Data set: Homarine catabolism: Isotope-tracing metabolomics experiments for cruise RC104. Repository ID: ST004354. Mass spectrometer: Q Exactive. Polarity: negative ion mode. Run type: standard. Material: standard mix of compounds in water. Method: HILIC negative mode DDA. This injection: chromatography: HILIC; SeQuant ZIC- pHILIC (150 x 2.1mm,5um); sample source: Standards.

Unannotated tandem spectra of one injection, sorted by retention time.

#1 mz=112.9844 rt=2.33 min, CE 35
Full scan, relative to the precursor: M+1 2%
m/z (Th)	rel. int.
68.9946	100
112.9845	5

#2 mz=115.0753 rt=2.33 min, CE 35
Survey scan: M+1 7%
m/z (Th)	rel. int.
50.9148	1
52.9641	1
59.0278	2
71.0126	4
71.0491	3
73.0395	4
115.0753	100

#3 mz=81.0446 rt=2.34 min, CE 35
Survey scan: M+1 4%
m/z (Th)	rel. int.
64.0181	5
65.0133	19
81.0446	100

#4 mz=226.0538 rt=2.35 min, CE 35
m/z (Th)	rel. int.
57.0334	100
61.9872	15
92.0495	10
97.0952	4
141.0005	26
156.0116	89
166.0537	7
182.1180	3
218.9447	18
226.0541	68

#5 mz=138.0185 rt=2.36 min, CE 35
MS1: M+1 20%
m/z (Th)	rel. int.
63.0093	3
108.0206	35
120.8525	3
138.0187	100

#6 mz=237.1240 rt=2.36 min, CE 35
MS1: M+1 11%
m/z (Th)	rel. int.
150.1278	1
193.1340	6
218.6729	2
237.1242	100

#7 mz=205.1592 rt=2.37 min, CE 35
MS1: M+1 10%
m/z (Th)	rel. int.
56.9946	3
59.9841	1
79.9562	1
166.0537	4
189.1279	1
205.1595	100

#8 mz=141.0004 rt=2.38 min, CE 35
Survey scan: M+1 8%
m/z (Th)	rel. int.
59.9230	4
63.9612	19
69.0514	4
74.9926	100
141.0008	23

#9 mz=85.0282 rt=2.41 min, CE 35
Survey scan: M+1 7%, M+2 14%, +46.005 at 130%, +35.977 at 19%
m/z (Th)	rel. int.
74.8985	6
74.9210	4
75.9647	4
85.0283	100

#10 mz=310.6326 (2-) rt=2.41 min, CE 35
m/z (Th)	rel. int.
61.9871	8
74.0235	2
79.9562	15
115.4930	5
144.0655	3
183.0115	4
220.5621	2
220.5745	2
274.8805	2
310.6327	100

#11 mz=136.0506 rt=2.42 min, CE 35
m/z (Th)	rel. int.
65.0133	32
65.9974	23
67.0290	21
92.0211	36
94.0284	25
94.0400	32
106.0397	32
109.0398	23
115.9258	18
136.0509	100

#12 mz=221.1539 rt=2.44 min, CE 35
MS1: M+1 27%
m/z (Th)	rel. int.
106.0400	2
121.0282	1
123.0111	1
164.0837	1
199.8697	1
207.1384	1
218.8927	3
221.1544	100

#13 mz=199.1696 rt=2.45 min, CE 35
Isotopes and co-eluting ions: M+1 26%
m/z (Th)	rel. int.
61.9871	6
65.0134	4
74.9926	4
106.0398	7
132.9831	4
157.0508	5
172.0618	3
172.0693	3
172.9762	4
199.1699	100

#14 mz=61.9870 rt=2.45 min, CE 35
m/z (Th)	rel. int.
61.9871	100

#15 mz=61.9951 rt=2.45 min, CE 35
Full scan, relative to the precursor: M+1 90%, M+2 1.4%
m/z (Th)	rel. int.
61.9872	100
61.9951	17

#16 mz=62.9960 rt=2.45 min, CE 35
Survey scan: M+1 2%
m/z (Th)	rel. int.
60.9919	1
62.9962	100

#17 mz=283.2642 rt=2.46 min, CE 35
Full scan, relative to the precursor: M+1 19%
m/z (Th)	rel. int.
283.2643	100

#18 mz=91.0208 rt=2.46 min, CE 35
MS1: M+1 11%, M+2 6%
m/z (Th)	rel. int.
50.0025	8
59.0127	3
59.9661	12
64.0181	2
73.9344	1
74.9896	100
75.9610	13
76.9692	2
91.0209	46

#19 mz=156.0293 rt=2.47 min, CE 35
m/z (Th)	rel. int.
61.9695	1
78.9721	9
79.9800	9
84.0079	3
90.9702	1
92.0494	100
93.0334	2
93.0527	1
93.9593	1
112.0393	3

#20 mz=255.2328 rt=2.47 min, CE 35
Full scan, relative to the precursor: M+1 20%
m/z (Th)	rel. int.
255.2330	100

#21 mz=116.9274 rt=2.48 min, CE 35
m/z (Th)	rel. int.
71.0490	1
73.0283	2
90.0084	1
99.9246	20
116.9274	100

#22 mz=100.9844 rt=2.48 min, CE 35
m/z (Th)	rel. int.
56.9946	100
57.0333	16
58.0286	22
60.9920	41
74.9925	37
84.9499	19

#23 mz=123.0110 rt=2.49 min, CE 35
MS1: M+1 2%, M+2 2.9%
m/z (Th)	rel. int.
79.9562	89
80.9640	2
123.0111	100

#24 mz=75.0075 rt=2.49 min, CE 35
m/z (Th)	rel. int.
51.0119	4
59.9661	63
75.0076	100

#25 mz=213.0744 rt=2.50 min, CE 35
m/z (Th)	rel. int.
63.9612	10
64.9691	21
92.0493	3
93.0527	4
136.0428	3
141.0006	4
142.0043	4
147.0999	7
149.1156	12
213.0780	100

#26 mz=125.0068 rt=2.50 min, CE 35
m/z (Th)	rel. int.
65.9973	1
81.9520	86
81.9604	13
125.0069	100

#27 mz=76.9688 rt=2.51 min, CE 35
m/z (Th)	rel. int.
59.9661	3
59.9841	2
76.9688	100

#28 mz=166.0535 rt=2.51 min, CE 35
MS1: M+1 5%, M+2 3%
m/z (Th)	rel. int.
79.9561	46
80.9640	3
166.0535	100

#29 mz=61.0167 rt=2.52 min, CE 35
m/z (Th)	rel. int.
60.9919	100

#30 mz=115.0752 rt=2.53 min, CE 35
m/z (Th)	rel. int.
51.9615	3
71.0126	5
71.0490	8
73.0395	10
97.9301	11
105.0444	4
115.0753	100

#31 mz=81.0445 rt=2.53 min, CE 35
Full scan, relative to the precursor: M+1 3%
m/z (Th)	rel. int.
64.0181	5
65.0133	19
81.0446	100

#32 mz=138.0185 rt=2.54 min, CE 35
m/z (Th)	rel. int.
88.8882	3
96.0555	6
97.0893	3
108.0205	33
109.0237	3
132.1449	3
138.0186	100

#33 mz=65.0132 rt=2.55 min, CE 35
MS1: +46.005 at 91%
m/z (Th)	rel. int.
64.0055	3
64.9691	2
65.0133	100

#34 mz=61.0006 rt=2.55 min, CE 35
m/z (Th)	rel. int.
60.9919	100

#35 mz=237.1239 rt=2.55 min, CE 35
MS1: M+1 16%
m/z (Th)	rel. int.
75.0151	1
75.0427	1
75.0747	1
78.8724	1
84.8966	1
123.0111	2
179.1073	1
193.1344	7
219.8446	3
237.1245	100

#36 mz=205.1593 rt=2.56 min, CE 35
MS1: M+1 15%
m/z (Th)	rel. int.
56.9946	2
166.0537	3
205.1593	100

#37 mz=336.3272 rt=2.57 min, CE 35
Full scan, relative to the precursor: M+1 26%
m/z (Th)	rel. int.
51.9382	2
58.0286	3
68.0837	2
123.0108	6
125.0068	7
125.0153	2
137.0526	2
274.8803	3
279.0147	2
336.3276	100

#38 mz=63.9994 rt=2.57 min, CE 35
m/z (Th)	rel. int.
63.9613	5
63.9914	100
63.9995	41

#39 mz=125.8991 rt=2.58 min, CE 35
m/z (Th)	rel. int.
81.9520	15
81.9604	3
89.9613	3
125.8988	100

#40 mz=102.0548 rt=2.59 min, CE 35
m/z (Th)	rel. int.
61.9872	7
73.0283	66
98.1318	4
102.0549	100

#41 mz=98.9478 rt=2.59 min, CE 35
m/z (Th)	rel. int.
58.0286	1
82.9530	2
98.9479	100

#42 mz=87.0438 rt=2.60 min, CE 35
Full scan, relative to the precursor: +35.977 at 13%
m/z (Th)	rel. int.
51.7346	2
53.0488	1
63.4075	1
68.1144	2
74.1739	2
74.2056	1
74.2522	1
74.2868	2
85.0022	2
87.0440	100

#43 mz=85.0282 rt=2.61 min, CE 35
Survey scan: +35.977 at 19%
m/z (Th)	rel. int.
50.9683	4
60.9585	4
70.9821	5
71.0648	4
74.0931	4
76.0028	4
85.0283	100

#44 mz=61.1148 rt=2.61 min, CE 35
m/z (Th)	rel. int.
60.9919	100

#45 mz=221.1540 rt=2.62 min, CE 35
m/z (Th)	rel. int.
79.9562	1
89.9933	1
90.8815	1
95.1059	1
121.0283	1
123.0111	10
164.0837	1
205.1234	1
207.1389	2
221.1544	100

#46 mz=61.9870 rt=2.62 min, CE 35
m/z (Th)	rel. int.
61.9872	100
61.9952	36

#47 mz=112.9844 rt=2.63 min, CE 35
m/z (Th)	rel. int.
50.6430	2
51.0931	2
68.9945	100
74.4588	2
88.5125	2
112.9845	4

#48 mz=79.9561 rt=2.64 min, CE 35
m/z (Th)	rel. int.
79.9562	100

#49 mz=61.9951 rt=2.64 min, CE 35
m/z (Th)	rel. int.
60.9919	1
61.9872	100
61.9952	37

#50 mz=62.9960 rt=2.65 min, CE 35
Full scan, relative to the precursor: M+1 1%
m/z (Th)	rel. int.
60.9919	1
62.9962	100

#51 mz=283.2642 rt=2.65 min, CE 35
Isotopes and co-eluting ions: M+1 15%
m/z (Th)	rel. int.
283.2643	100

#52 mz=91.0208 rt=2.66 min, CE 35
m/z (Th)	rel. int.
50.0024	20
59.0127	5
59.9661	12
64.0180	4
65.0133	2
74.9896	100
75.9610	13
76.9688	3
91.0209	48

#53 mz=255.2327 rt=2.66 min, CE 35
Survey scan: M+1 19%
m/z (Th)	rel. int.
220.0931	1
255.2330	100

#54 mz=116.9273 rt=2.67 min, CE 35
m/z (Th)	rel. int.
73.0283	1
90.0085	1
99.9246	20
116.9275	100

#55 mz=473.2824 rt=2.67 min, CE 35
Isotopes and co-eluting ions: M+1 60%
m/z (Th)	rel. int.
103.9908	1
108.0613	1
123.0110	4
205.1593	7
219.7428	3
278.8880	1
457.2508	4
473.2831	100

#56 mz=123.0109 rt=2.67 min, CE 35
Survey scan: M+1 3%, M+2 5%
m/z (Th)	rel. int.
79.9562	82
80.9640	2
123.0111	100

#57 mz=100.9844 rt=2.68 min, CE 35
m/z (Th)	rel. int.
50.9881	17
56.9947	100
57.0333	28
58.0286	29
60.9920	54
84.9498	20

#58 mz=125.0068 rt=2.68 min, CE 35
m/z (Th)	rel. int.
79.9562	1
81.9520	81
81.9604	12
82.9597	1
125.0069	100

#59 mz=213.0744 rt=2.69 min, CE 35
m/z (Th)	rel. int.
63.9613	10
64.9691	20
92.0494	3
93.0527	3
136.0429	3
141.0007	3
142.0043	5
147.0999	7
149.1156	12
213.0781	100

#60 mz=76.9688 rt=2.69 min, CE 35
m/z (Th)	rel. int.
59.9661	3
59.9841	2
76.9688	100

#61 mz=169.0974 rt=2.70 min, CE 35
m/z (Th)	rel. int.
71.0126	4
81.9520	6
106.0653	4
125.0232	9
125.0962	5
126.9743	3
128.9731	3
163.0211	3
169.0975	100

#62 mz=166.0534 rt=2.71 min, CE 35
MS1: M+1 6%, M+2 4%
m/z (Th)	rel. int.
79.9562	48
80.9640	4
166.0536	100

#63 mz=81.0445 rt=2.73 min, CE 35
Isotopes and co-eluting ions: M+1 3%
m/z (Th)	rel. int.
64.0181	6
65.0133	18
81.0446	100

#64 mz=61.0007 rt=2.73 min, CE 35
m/z (Th)	rel. int.
60.9919	100

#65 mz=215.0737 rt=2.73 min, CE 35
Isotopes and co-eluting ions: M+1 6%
m/z (Th)	rel. int.
65.9570	11
66.9649	22
93.0527	4
138.0387	3
142.9964	4
143.9998	4
144.0082	4
147.0999	9
149.1156	14
215.0737	100

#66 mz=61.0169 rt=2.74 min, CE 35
m/z (Th)	rel. int.
60.9919	100

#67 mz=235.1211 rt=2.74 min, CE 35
m/z (Th)	rel. int.
177.0914	36
190.0992	2
207.1384	3
216.1026	2
217.0869	5
217.1107	5
218.0946	14
220.0975	6
220.1463	4
235.1213	100

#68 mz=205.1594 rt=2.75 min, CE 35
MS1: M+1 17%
m/z (Th)	rel. int.
56.9946	2
59.9841	1
79.9562	1
166.0538	4
189.1277	1
205.1593	100

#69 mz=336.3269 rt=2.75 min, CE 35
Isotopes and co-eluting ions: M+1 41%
m/z (Th)	rel. int.
51.9280	2
58.0286	5
73.0566	2
123.0110	6
125.0068	5
139.9667	2
274.8812	3
336.3274	100

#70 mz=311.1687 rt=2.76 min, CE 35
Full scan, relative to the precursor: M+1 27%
m/z (Th)	rel. int.
56.0719	1
123.0111	3
144.0663	2
166.0539	3
170.0038	1
183.0114	19
184.0192	3
188.9388	3
227.0332	1
311.1690	100

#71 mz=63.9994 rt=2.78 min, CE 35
m/z (Th)	rel. int.
50.0143	2
63.9995	100

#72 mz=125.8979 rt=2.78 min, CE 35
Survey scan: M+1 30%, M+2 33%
m/z (Th)	rel. int.
63.0633	2
81.9520	14
120.9517	2
125.8988	100

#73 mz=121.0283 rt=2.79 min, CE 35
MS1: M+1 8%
m/z (Th)	rel. int.
65.9973	36
93.0333	37
94.9917	5
109.0553	6
121.0284	100

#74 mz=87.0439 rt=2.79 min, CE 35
m/z (Th)	rel. int.
62.3380	2
65.3669	2
68.7730	2
71.7233	2
74.8600	3
74.8999	3
75.5614	2
76.4806	2
81.8177	2
87.0439	100

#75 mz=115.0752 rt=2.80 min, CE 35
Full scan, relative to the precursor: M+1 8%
m/z (Th)	rel. int.
71.0126	6
71.0490	9
73.0396	7
97.9301	13
115.0754	100

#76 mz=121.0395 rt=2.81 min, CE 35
m/z (Th)	rel. int.
65.9973	81
93.0334	100
108.8827	17
121.0395	88

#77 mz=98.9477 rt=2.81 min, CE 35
m/z (Th)	rel. int.
82.9529	2
82.9557	1
98.9479	100

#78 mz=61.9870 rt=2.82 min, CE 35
m/z (Th)	rel. int.
60.9919	1
61.9872	100
61.9952	38

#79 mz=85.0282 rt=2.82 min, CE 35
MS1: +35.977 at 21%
m/z (Th)	rel. int.
76.0253	5
85.0283	100

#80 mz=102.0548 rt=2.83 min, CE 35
m/z (Th)	rel. int.
50.9295	3
61.9872	15
73.0283	63
89.0758	4
102.0549	100

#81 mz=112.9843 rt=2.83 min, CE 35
m/z (Th)	rel. int.
50.9976	2
68.0816	2
68.9945	100
80.8941	2
112.9846	4

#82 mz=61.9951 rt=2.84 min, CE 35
m/z (Th)	rel. int.
61.9872	100
61.9952	37

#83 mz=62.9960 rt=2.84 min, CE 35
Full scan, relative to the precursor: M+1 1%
m/z (Th)	rel. int.
62.9962	100

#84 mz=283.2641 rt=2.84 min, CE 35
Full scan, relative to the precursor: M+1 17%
m/z (Th)	rel. int.
217.9949	1
283.2644	100

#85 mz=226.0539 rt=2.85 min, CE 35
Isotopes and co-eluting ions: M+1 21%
m/z (Th)	rel. int.
57.0334	100
61.9872	11
92.0494	9
103.8779	4
123.0111	5
141.0007	27
156.0116	100
166.0531	4
179.7901	4
226.0541	58

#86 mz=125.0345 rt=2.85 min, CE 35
m/z (Th)	rel. int.
80.9553	1
81.9519	100
81.9604	13
82.9598	2
125.0345	24

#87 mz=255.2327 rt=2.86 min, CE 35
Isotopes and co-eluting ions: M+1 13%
m/z (Th)	rel. int.
255.2329	100

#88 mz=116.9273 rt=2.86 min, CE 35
m/z (Th)	rel. int.
73.0283	1
90.0085	1
99.9246	18
116.9274	100

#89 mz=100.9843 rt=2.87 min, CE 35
m/z (Th)	rel. int.
50.9890	16
56.9945	100
58.0285	17
60.9920	20
71.1036	15
74.9926	25

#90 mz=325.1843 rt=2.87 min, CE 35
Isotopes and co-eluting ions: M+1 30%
m/z (Th)	rel. int.
74.9393	1
85.1178	1
123.0111	2
133.1253	1
151.1952	1
171.9855	1
183.0115	16
184.0197	2
325.1845	100

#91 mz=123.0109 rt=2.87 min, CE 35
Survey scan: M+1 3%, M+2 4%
m/z (Th)	rel. int.
79.9562	86
80.9639	1
123.0111	100

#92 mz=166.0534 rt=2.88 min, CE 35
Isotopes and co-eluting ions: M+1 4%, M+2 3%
m/z (Th)	rel. int.
79.9562	46
80.9640	4
166.0536	100

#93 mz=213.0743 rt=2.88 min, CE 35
m/z (Th)	rel. int.
63.9612	10
64.9691	21
92.0494	3
93.0527	3
136.0428	2
141.0006	4
142.0042	5
147.0999	8
149.1156	11
213.0780	100

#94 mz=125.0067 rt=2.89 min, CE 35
m/z (Th)	rel. int.
53.9555	1
62.9613	1
79.9562	1
81.9520	88
81.9604	13
82.9599	1
84.9448	1
96.9590	2
125.0069	100

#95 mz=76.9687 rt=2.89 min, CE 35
m/z (Th)	rel. int.
59.9661	3
59.9841	2
76.9688	100

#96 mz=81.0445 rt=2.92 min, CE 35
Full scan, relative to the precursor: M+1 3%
m/z (Th)	rel. int.
64.0181	5
65.0133	17
81.0446	100

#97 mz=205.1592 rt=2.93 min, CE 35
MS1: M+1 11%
m/z (Th)	rel. int.
56.9947	3
59.9842	1
166.0538	3
189.1281	1
205.1595	100

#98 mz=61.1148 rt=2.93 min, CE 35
m/z (Th)	rel. int.
60.9919	100

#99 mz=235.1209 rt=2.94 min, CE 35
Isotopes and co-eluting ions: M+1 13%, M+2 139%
m/z (Th)	rel. int.
177.0913	33
190.0996	2
203.0707	2
207.1383	3
217.0863	4
217.1103	4
218.0945	13
220.0977	6
220.1463	3
235.1212	100

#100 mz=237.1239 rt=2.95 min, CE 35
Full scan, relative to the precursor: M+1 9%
m/z (Th)	rel. int.
66.8893	1
123.0111	1
137.0714	1
150.1280	1
152.0996	1
166.9597	1
178.0950	1
179.1067	1
193.1341	8
237.1243	100

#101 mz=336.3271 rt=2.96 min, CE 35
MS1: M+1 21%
m/z (Th)	rel. int.
58.0286	5
62.0466	2
83.0434	2
117.1465	2
123.0111	3
193.2355	2
274.8812	3
302.0135	3
318.8882	2
336.3276	100

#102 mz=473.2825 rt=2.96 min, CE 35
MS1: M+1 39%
m/z (Th)	rel. int.
90.8790	1
98.0483	1
114.9781	1
123.0110	2
205.1593	8
227.0395	1
227.0557	1
305.0229	1
457.2508	5
473.2829	100

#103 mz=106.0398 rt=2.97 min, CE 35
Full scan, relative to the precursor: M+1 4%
m/z (Th)	rel. int.
54.0553	1
64.0181	11
65.0133	14
79.0290	1
106.0399	100

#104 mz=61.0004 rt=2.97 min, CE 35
m/z (Th)	rel. int.
60.9919	100

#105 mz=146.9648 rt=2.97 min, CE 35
m/z (Th)	rel. int.
57.9745	3
61.9872	100
82.9802	2
102.9755	2
105.0446	3
109.1067	3
116.1155	2
119.0242	4
124.0267	3

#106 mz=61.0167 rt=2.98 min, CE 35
m/z (Th)	rel. int.
60.9919	100

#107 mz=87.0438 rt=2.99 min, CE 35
m/z (Th)	rel. int.
51.5945	2
53.7094	2
63.3347	2
63.3773	2
69.2602	2
70.9742	2
74.8766	2
78.2813	2
87.0439	100

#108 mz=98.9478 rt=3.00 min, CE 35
m/z (Th)	rel. int.
82.9529	2
98.9479	100

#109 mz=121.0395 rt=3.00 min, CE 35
m/z (Th)	rel. int.
55.9053	13
65.9973	73
93.0333	100
121.0396	53

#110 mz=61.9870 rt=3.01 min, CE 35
m/z (Th)	rel. int.
60.9920	1
61.9872	100
61.9952	37

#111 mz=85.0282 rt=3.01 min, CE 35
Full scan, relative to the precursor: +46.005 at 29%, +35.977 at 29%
m/z (Th)	rel. int.
57.0889	5
62.9707	6
63.0113	6
71.9382	6
82.0076	8
85.0282	100

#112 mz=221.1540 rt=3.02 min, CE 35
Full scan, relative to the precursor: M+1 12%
m/z (Th)	rel. int.
71.0488	1
80.9941	1
121.0287	1
123.0110	3
127.0754	1
164.0834	1
195.1686	1
205.1229	1
207.1387	1
221.1543	100

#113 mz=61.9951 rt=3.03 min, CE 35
m/z (Th)	rel. int.
60.9919	1
61.9872	100
61.9952	36

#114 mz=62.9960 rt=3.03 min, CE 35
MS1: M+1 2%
m/z (Th)	rel. int.
60.9919	1
62.9961	100

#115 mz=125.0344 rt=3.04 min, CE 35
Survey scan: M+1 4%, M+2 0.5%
m/z (Th)	rel. int.
52.0398	2
55.9522	1
66.0353	1
66.0520	1
81.9519	23
81.9602	3
125.0346	100

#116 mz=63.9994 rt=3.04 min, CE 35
m/z (Th)	rel. int.
53.7653	3
63.9995	100

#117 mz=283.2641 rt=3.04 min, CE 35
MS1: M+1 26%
m/z (Th)	rel. int.
283.2643	100

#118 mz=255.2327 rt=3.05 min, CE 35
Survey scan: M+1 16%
m/z (Th)	rel. int.
255.2329	100
